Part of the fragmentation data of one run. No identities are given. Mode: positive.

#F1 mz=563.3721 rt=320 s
over 25%: 563.3743 | 5 to 25%: 85.0259, 120.0808, 123.1189, 143.1204, 165.0681, 211.1353, 217.1508, 229.0200, 233.0263, 233.0870, 239.1532, 323.1335, 326.1242, 333.7100, 385.6646, 393.2987, 427.1434, 452.7876, 560.2575, 561.3033, 561.3556

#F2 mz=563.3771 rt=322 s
over 25%: 563.3774 | 5 to 25%: 127.0722, 139.1088, 157.0244, 229.1259, 234.9274, 255.1428, 276.1066, 277.9561, 282.2278, 300.2115, 359.7048, 406.1964, 411.3246, 417.0450, 419.0731, 452.3363, 475.1814, 487.4313, 506.3227, 560.2697, 561.2578

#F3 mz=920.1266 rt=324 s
over 25%: 106.0506, 189.0240, 216.1041, 219.1375, 244.0979, 244.1259, 353.1039, 377.1716, 430.2935, 484.3687, 507.3272, 509.3440, 580.3159, 597.4498, 657.3058, 721.3582, 759.3080, 764.0316, 768.1251, 783.8734, 842.3846, 902.3865

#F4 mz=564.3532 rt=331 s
over 25%: 299.2314, 377.3192, 395.3300, 396.3306, 413.3393, 414.3465 | 5 to 25%: 104.8786, 143.0896, 150.1318, 173.1289, 204.1266, 241.1977, 255.2058, 269.2295, 289.2059, 299.1338, 309.2537, 327.2690, 356.7882, 469.3348, 476.2817, 494.2919

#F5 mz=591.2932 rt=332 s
over 25%: 591.2939 | 5 to 25%: 142.9400, 183.1475, 201.1047, 294.1832, 312.2640, 353.2013, 369.8065, 372.1688, 397.3147, 436.3007, 451.0556, 472.3466, 473.3495, 490.7321, 491.2343, 492.2481, 493.0291, 521.2754, 522.2818, 558.2954, 589.2770

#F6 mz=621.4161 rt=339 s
over 25%: 621.4191 | 5 to 25%: 91.0630, 95.0572, 128.1027, 147.1148, 154.9760, 162.0027, 179.0548, 180.1044, 187.1426, 203.0207, 269.1450, 288.1559, 437.1942, 456.2933, 491.0143, 530.1343, 536.2897, 546.7160, 555.3486, 599.0681, 606.3492

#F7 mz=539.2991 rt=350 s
over 25%: 201.1641, 441.3350, 442.3326, 459.3378 | 5 to 25%: 86.0980, 86.8689, 105.0741, 113.9847, 161.1308, 173.1362, 208.9833, 215.1785, 226.1533, 330.1466, 344.1878, 351.3094, 352.3008, 361.2969, 371.2030, 379.3005, 419.1131, 504.3142

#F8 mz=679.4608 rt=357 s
over 25%: 679.4584 | 5 to 25%: 129.1014, 146.0920, 187.0502, 217.0751, 218.1308, 218.9153, 237.1353, 243.0273, 251.1513, 289.1219, 316.0307, 377.1095, 402.6623, 436.2181, 487.2819, 507.0267, 560.2651, 562.8079, 630.3120, 633.0349, 641.0021

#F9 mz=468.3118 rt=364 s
over 25%: 184.0746 | 5 to 25%: 80.9394, 81.0753, 124.9989, 143.1160, 160.0303, 168.0135, 181.0848, 196.2409, 197.0493, 219.0095, 221.1593, 310.9660, 324.8912, 330.0893, 345.0038, 349.2704, 366.8845, 373.1747, 406.1041, 425.1787, 447.1930

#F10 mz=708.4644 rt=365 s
over 25%: 708.4662 | 5 to 25%: 156.0445, 164.9281, 216.0951, 216.1418, 234.0840, 247.1039, 252.1541, 261.0699, 370.1983, 448.3144, 476.3162, 504.4116, 513.2856, 539.1894, 596.2060, 608.4119, 615.5276, 618.7968, 652.8380, 690.4417, 706.4117

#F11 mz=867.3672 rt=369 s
over 25%: 453.1661 | 5 to 25%: 77.9153, 120.0896, 185.1275, 203.1014, 217.0661, 222.0053, 223.0551, 246.0579, 313.1639, 345.1991, 385.2279, 395.1701, 437.1967, 453.3170, 454.1709, 455.2745, 494.3276, 541.7305, 579.2473, 728.3408, 833.1138

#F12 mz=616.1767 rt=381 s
over 25%: 616.1758 | 5 to 25%: 89.0728, 104.1042, 131.0511, 135.1169, 184.1310, 218.0368, 257.0035, 285.2009, 337.2685, 343.0128, 351.0782, 361.0216, 384.1172, 457.2255, 539.1893, 555.1722, 556.1735, 557.1618, 558.1622, 601.3718, 614.1902

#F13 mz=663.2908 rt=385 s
over 25%: 98.9837, 155.0112, 337.2718, 338.2779 | 5 to 25%: 83.0869, 104.1071, 137.1375, 146.9837, 167.1050, 173.0211, 234.9700, 248.1015, 263.2316, 290.7870, 305.2434, 309.0093, 339.2758, 386.2158, 401.0641, 436.7369, 568.2483, 581.3209

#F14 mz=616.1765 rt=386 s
over 25%: 557.1628, 616.1759 | 5 to 25%: 543.1378, 558.1708, 614.1800 | up to 5%: 104.1003, 136.0750, 145.0605, 162.0734, 325.1667, 337.2383, 339.2088, 437.2561, 498.1508, 512.1326, 516.4919, 525.6351, 552.2653, 557.2985, 558.8058, 585.7239, 597.1035

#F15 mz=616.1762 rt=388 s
over 25%: 557.1617, 616.1761 | 5 to 25%: 473.1996, 556.1591, 558.1620, 614.1763 | up to 5%: 104.1105, 107.0867, 184.0704, 195.1424, 284.1141, 337.2264, 451.3513, 465.9745, 475.3065, 480.1597, 489.1967, 555.1640, 558.2191, 559.1656, 601.1375, 606.4470

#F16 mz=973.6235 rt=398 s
over 25%: 520.3385, 521.3448 | 5 to 25%: 104.1073, 184.0727, 523.3411, 590.3338 | up to 5%: 104.1247, 105.1109, 185.1627, 186.0971, 369.9596, 374.2389, 387.3065, 454.3167, 476.2733, 502.3597, 519.0887, 520.4451, 522.3472, 540.0942, 542.3149, 607.1227

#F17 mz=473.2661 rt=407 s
over 25%: 433.2332 | 5 to 25%: 97.1010, 120.9689, 133.0587, 239.0763, 313.2718, 313.3217, 332.8063, 353.2857, 358.0618, 372.1759, 381.3046, 415.2183, 418.0389, 434.2365, 458.1328, 459.2865, 470.2615, 473.2622 | up to 5%: 155.0053, 432.2900

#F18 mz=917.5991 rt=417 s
over 25%: 339.2912, 438.2990, 480.3071, 481.3092 | 5 to 25%: 142.0291, 155.0063, 198.0520, 216.0628, 245.7866, 284.2924, 340.2892, 419.2598, 439.2995, 439.3660, 462.2978, 463.3072, 480.2311, 482.3163, 504.3439, 523.3497, 544.3344, 545.3475

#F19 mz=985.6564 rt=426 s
over 25%: 510.3524, 510.3584, 522.3560, 523.3597 | 5 to 25%: 120.0809, 228.1757, 360.1455, 369.2104, 456.4969, 462.2784, 479.7545, 496.3367, 497.2488, 498.3399, 518.3279, 520.3506, 522.4409, 524.2664, 524.3489, 532.3427, 534.3577, 871.0194

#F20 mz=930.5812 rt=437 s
over 25%: 341.3040, 482.3243 | 5 to 25%: 342.3073, 343.3088, 483.3248 | up to 5%: 310.3089, 341.3580, 464.3191

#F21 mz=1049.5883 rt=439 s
over 25%: 341.3051, 342.3120, 524.3704, 565.3089, 583.3230 | 5 to 25%: 104.1103, 120.0873, 160.9793, 169.0246, 184.0746, 221.2030, 222.2657, 343.3087, 431.2597, 504.3161, 508.3041, 522.3652, 525.3703, 526.3073, 584.3234, 596.3937, 602.3380

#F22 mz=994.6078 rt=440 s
over 25%: 546.3513, 548.2953 | 5 to 25%: 341.3096, 471.2468, 487.2711, 524.3734, 547.3518, 548.3635, 549.2991 | up to 5%: 87.1043, 465.3520, 488.2854, 492.9890, 543.5239, 545.8246, 546.5150, 547.0609, 547.9533

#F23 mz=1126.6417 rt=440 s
over 25%: 184.0716, 524.3704, 526.3120, 527.3166 | 5 to 25%: 106.0512, 146.9772, 156.0119, 341.3058, 342.3054, 421.2777, 447.3015, 493.2494, 508.3019, 509.3109, 516.2297, 542.3318, 546.3527, 548.3016, 598.3182, 598.3863, 772.2549, 1118.5529

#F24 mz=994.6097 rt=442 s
over 25%: 546.3546, 547.3565, 548.2954 | 5 to 25%: 184.0742, 341.3014, 436.2552, 443.2500, 457.2449, 471.2493, 486.1108, 487.2159, 487.2760, 488.2845, 502.2974, 505.7471, 507.2414, 524.3642, 544.3611, 548.3627, 549.2993, 549.3592, 949.4406

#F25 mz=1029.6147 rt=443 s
over 25%: 482.3251, 504.3064, 546.3503, 548.2950, 549.3005 | 5 to 25%: 184.0795, 214.0513, 234.9636, 305.7054, 341.3058, 369.8141, 380.1300, 461.2632, 469.4867, 483.3236, 504.5183, 505.3095, 505.4027, 532.3286, 547.3533, 550.3008, 683.3452

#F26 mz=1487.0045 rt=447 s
over 25%: 524.3704, 525.3751 | 5 to 25%: 185.0925, 546.3364, 1005.6923, 1006.6844, 1007.6895 | up to 5%: 104.1086, 251.2207, 482.3318, 498.3050, 515.4045, 519.6282, 524.4725, 525.4946, 526.3712, 526.4246, 528.0632, 529.3019, 630.6166, 741.6204, 883.1420

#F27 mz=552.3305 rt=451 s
over 25%: 184.0723, 367.3200 | 5 to 25%: 88.0344, 98.9866, 104.1055, 106.1260, 155.0178, 224.0118, 241.1186, 242.7604, 249.0539, 282.9789, 293.2884, 293.3345, 312.0143, 341.3091, 357.2049, 523.2675, 524.3732, 525.3752, 540.2850, 550.3829

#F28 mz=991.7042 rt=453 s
over 25%: 524.3672, 525.3730, 546.3510 | 5 to 25%: 104.1054, 184.0738, 292.1843, 296.1289, 301.1097, 368.1596, 406.2306, 448.0785, 468.3617, 487.2766, 508.3353, 510.5309, 526.3773, 547.3572, 547.4439, 548.3590, 622.2703, 704.2601, 953.0421

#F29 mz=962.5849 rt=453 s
over 25%: 546.3508, 547.3475 | 5 to 25%: 104.1049, 175.1340, 200.1383, 426.6949, 431.2856, 470.2953, 487.2915, 524.3710, 539.2471, 546.4677, 548.3531, 549.3432, 552.3384, 588.4049, 673.3456, 713.4721, 727.3839, 847.4823, 927.1274, 959.2626

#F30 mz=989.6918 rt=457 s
over 25%: 524.3702, 525.3702, 546.3455 | 5 to 25%: 104.1104, 184.0754, 185.0813, 255.0914, 325.3099, 367.2380, 477.2333, 506.3543, 511.5567, 522.3577, 524.4901, 526.3068, 526.3765, 527.3279, 537.4081, 551.3917, 572.3622, 573.3772, 657.2274

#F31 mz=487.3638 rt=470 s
over 25%: 487.3626 | 5 to 25%: 118.0032, 119.0463, 127.0743, 136.1216, 145.9862, 153.0395, 164.9178, 184.1363, 204.0643, 217.0984, 295.2276, 316.1790, 321.2466, 343.3109, 352.8793, 359.1580, 371.1535, 383.3304, 384.1404, 400.1372, 445.2585

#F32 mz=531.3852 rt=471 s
over 25%: 531.3882 | 5 to 25%: 85.1031, 126.0211, 135.0037, 143.0208, 170.9792, 187.1209, 199.0747, 228.1668, 242.2851, 243.0706, 272.0847, 295.1525, 334.1647, 358.1604, 385.2711, 408.9008, 416.2047, 437.1526, 477.2198, 504.2775, 528.3325

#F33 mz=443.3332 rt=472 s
over 25%: 443.3360 | 5 to 25%: 113.0099, 123.0397, 125.0033, 136.0711, 137.0811, 139.0290, 177.2162, 182.0774, 184.0419, 203.0575, 204.1040, 221.9995, 231.0253, 242.2964, 243.0241, 280.9066, 281.2299, 313.2803, 314.9677, 315.1830, 371.1879

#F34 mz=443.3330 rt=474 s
over 25%: 443.3334 | 5 to 25%: 91.0524, 98.9867, 118.0873, 119.0462, 119.0852, 136.0830, 142.9469, 155.0154, 159.0182, 165.0529, 169.0222, 185.0489, 224.8875, 239.2518, 285.1333, 289.2532, 304.9411, 313.2692, 314.2798, 397.0530, 404.1989

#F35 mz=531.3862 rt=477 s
over 25%: 531.3885 | 5 to 25%: 119.0833, 143.0185, 156.0619, 169.0949, 175.0872, 184.9520, 190.9336, 211.9917, 229.0838, 229.1500, 231.0829, 251.0853, 297.2842, 354.2888, 355.1050, 355.7196, 367.1899, 403.2930, 455.1013, 496.2218, 529.2244

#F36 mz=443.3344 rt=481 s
over 25%: 443.3335 | 5 to 25%: 86.0945, 98.9828, 127.0162, 135.1170, 136.0706, 137.0789, 137.0975, 157.0967, 165.0864, 183.0375, 185.0331, 213.1132, 299.1516, 301.9430, 314.2699, 329.2268, 331.0435, 334.3139, 350.2408, 387.3186, 440.4341

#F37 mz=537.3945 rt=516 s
over 25%: 537.3942 | 5 to 25%: 72.8979, 104.1110, 124.9954, 127.9880, 162.9047, 198.0243, 201.1612, 231.1432, 235.9734, 254.0610, 254.2417, 264.1268, 300.9247, 302.2330, 433.1056, 440.0460, 488.3399, 497.2736, 502.2605, 535.3235, 535.3925

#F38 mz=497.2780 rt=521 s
over 25%: 184.0714, 441.2111, 497.2779 | 5 to 25%: 104.1062, 124.9409, 128.9983, 140.0648, 151.0123, 157.0988, 163.0136, 164.9278, 183.0425, 185.1043, 253.0699, 311.1442, 323.3482, 353.1179, 364.1665, 385.1476, 441.8402, 465.2417, 495.2204

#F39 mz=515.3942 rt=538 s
over 25%: 515.3884 | 5 to 25%: 82.9456, 94.9990, 104.1064, 144.9551, 159.1110, 162.9985, 184.0741, 230.9345, 233.0721, 236.0068, 295.2581, 299.2783, 359.2256, 387.6702, 399.3459, 431.9435, 455.2278, 469.3100, 472.8781, 487.3296, 513.3701

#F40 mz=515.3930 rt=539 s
over 25%: 515.3901 | 5 to 25%: 98.1087, 123.0376, 130.0926, 161.1258, 184.0690, 221.2214, 227.0424, 230.1983, 232.0690, 276.1792, 291.2960, 300.2424, 313.2663, 338.2632, 355.1049, 373.2093, 375.2358, 376.2608, 459.2441, 466.3139, 480.2733

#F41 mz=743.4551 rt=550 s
over 25%: 383.2230, 384.2252 | 5 to 25%: 385.2228 | up to 5%: 386.2249

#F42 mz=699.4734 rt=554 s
over 25%: 184.0724 | 5 to 25%: 117.0932, 158.9803, 169.2028, 171.0047, 175.1354, 185.0756, 186.1209, 244.1683, 302.2079, 317.6856, 339.9370, 342.8092, 343.2546, 383.2145, 384.1626, 438.1119, 441.3215, 505.3389, 609.5921, 635.8918, 699.4674

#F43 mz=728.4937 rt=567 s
over 25%: 685.4392, 686.4396 | 5 to 25%: 117.0894, 125.0300, 140.0716, 175.1332, 184.0770, 186.1215, 244.1655, 255.1489, 291.2178, 303.1460, 316.2992, 438.2963, 453.2454, 465.4769, 497.3334, 519.2654, 529.0912, 531.0867, 687.4319, 711.5456

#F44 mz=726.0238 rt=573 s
over 25%: 685.4368, 686.4387, 687.4422 | 5 to 25%: 117.0922, 157.1032, 158.1174, 175.1319, 184.0755, 186.1217, 244.1679, 311.2889, 353.1635, 360.2554, 361.2711, 366.2946, 386.7622, 447.8113, 547.6235, 623.1611, 664.4529, 685.5374, 688.4637

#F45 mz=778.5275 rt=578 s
over 25%: 109.1039, 126.0206, 338.2536, 355.2599, 373.2754, 462.2654, 480.2774, 481.2785 | 5 to 25%: 75.8897, 133.0889, 161.1310, 184.0712, 199.1673, 208.0679, 227.1711, 337.2564, 370.1509, 422.2326, 463.2706, 482.2799, 663.4401, 704.9859

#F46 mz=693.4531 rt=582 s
over 25%: 693.4506 | 5 to 25%: 205.1158, 211.0962, 249.1133, 283.2529, 330.2436, 346.9845, 357.4037, 371.1716, 403.9705, 415.2309, 423.1468, 432.9348, 437.2147, 438.2160, 504.6512, 505.3484, 506.3582, 582.9262, 636.2880, 690.4818, 691.5198

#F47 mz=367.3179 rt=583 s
over 25%: 109.1058, 151.0685, 162.1240, 182.9672, 183.1932, 183.2120, 184.8867, 274.9644, 321.1750, 324.2460, 324.3245, 325.3269 | 5 to 25%: 48.0143, 119.0983, 129.0515, 144.8354, 268.7306, 309.1348, 324.0420, 325.8983, 349.3147, 350.3182

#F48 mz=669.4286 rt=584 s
over 25%: 229.1490, 669.4274 | 5 to 25%: 87.0431, 101.0982, 139.1437, 142.9683, 145.0867, 230.1455, 258.1617, 303.9803, 320.2067, 327.7706, 361.1948, 367.3181, 411.3420, 429.1673, 455.9361, 457.3337, 476.2903, 653.5685, 666.5249, 667.4525

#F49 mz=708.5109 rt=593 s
over 25%: 184.0699, 495.2648, 551.3293, 552.3254, 607.3912, 608.3903, 663.4520, 664.4574 | 5 to 25%: 160.0903, 185.0732, 197.1103, 234.1596, 247.9541, 496.2619, 553.3333, 568.8593, 591.5446, 641.9473, 663.3176, 665.4606, 666.4785, 708.5159

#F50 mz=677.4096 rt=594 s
over 25%: 495.2662, 551.3300, 607.3897, 663.4568 | 5 to 25%: 115.0754, 133.0817, 146.9868, 241.8723, 283.1060, 342.7648, 401.7486, 439.2035, 481.9728, 491.1588, 496.2627, 550.0108, 552.3236, 575.2921, 608.3901, 664.4590, 675.5064, 677.4055

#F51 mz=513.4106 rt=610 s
over 25%: 513.4111 | 5 to 25%: 109.1018, 118.0593, 140.0010, 276.2747, 283.2568, 283.2803, 304.8268, 307.8118, 309.8134, 317.0914, 368.3324, 381.7983, 384.1674, 411.2917, 415.8274, 426.7948, 457.2022, 469.3104, 469.3488, 471.7914, 472.4158

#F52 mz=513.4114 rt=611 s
over 25%: 513.4102 | 5 to 25%: 97.0991, 132.1044, 135.0428, 148.9382, 176.0667, 184.8888, 191.1832, 200.8735, 208.8855, 231.0552, 240.9459, 300.1764, 312.2533, 316.7869, 334.8005, 336.8149, 343.2258, 363.7852, 371.8619, 453.7867, 473.2843

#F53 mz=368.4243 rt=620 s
over 25%: 324.3256, 368.4232 | 5 to 25%: 87.0785, 149.1301, 151.0881, 165.1630, 168.9216, 183.1880, 184.1930, 184.8897, 185.8884, 209.1962, 241.0388, 268.2945, 269.9901, 286.6866, 310.0131, 322.8305, 324.3718, 325.3436, 350.3410, 366.3363

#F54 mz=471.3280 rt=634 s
over 25%: 469.3911, 471.3296 | 5 to 25%: 95.0843, 113.0021, 136.0449, 146.9146, 153.0885, 155.0154, 163.0543, 164.1501, 184.8868, 192.8967, 257.1594, 314.0579, 315.1404, 326.1747, 352.0207, 377.2711, 411.9853, 425.2874, 469.3099, 469.3573

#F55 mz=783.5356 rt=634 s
over 25%: 87.0432, 108.0805, 160.1357, 175.7846, 186.1245, 200.1228, 203.1262, 229.1443, 258.1606, 261.1724, 273.1808, 283.8157, 339.8718, 463.2833, 475.3669, 528.3777, 573.3555, 619.1866, 631.4196, 780.5161, 781.0524, 783.5441

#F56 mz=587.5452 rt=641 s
over 25%: 587.5447 | 5 to 25%: 113.0547, 169.0580, 171.1060, 184.8890, 190.8943, 205.0388, 217.0714, 225.8778, 366.1489, 385.2737, 422.2351, 454.3745, 507.3471, 584.3777, 585.4693 | up to 5%: 81.1162, 242.2864, 283.2628, 390.9285, 401.2141, 418.9859

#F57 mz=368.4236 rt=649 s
over 25%: 368.4226 | 5 to 25%: 91.0534, 103.0523, 103.1229, 183.1794, 183.1876, 187.9865, 253.9180, 258.1197, 293.3073, 324.3246, 325.3303, 326.3289, 349.2808, 349.3204 | up to 5%: 122.8676, 217.1684, 286.2420, 301.2242

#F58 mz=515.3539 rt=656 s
over 25%: 515.3536 | 5 to 25%: 82.9439, 178.9405, 181.9445, 191.9015, 243.8896, 258.2798, 289.7915, 302.0085, 309.8191, 336.8118, 352.8421, 365.8723, 372.2037, 381.7909, 411.2840, 426.9471, 454.9993, 469.3363, 507.1520, 512.4977, 513.4302

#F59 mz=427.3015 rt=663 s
over 25%: 427.3037 | 5 to 25%: 90.9719, 131.1671, 132.9810, 173.0989, 185.8883, 188.9362, 191.1421, 247.2412, 252.8710, 303.1459, 311.1398, 322.3520, 337.0998, 354.2473, 367.1736, 371.0806, 371.1557, 385.1890, 389.3317, 425.3595, 425.7606

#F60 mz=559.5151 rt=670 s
over 25%: 559.5154 | 5 to 25%: 134.0212, 176.0665, 204.0638, 226.9907, 228.9145, 269.2324, 302.1838, 312.8362, 328.8543, 330.8472, 348.1631, 357.1473, 390.2060, 410.8718, 411.9968, 439.3487, 457.3926, 515.3071, 515.4104, 552.5587, 557.5119

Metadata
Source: Mus musculus
Acquired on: maXis
Preparation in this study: Frozen duodenum extracted with methanol-water (7:3); reverse-phase C18 LC-MS on a Bruker maXis impact HD, electrospray positive mode.
Sample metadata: material: duodenum tissue; genotype: germ free; extract: methanol-water (7:3); method: C18 reverse phase, ESI positive, maXis impact HD
Dataset: GF vs. SPF Mouse Duodenum
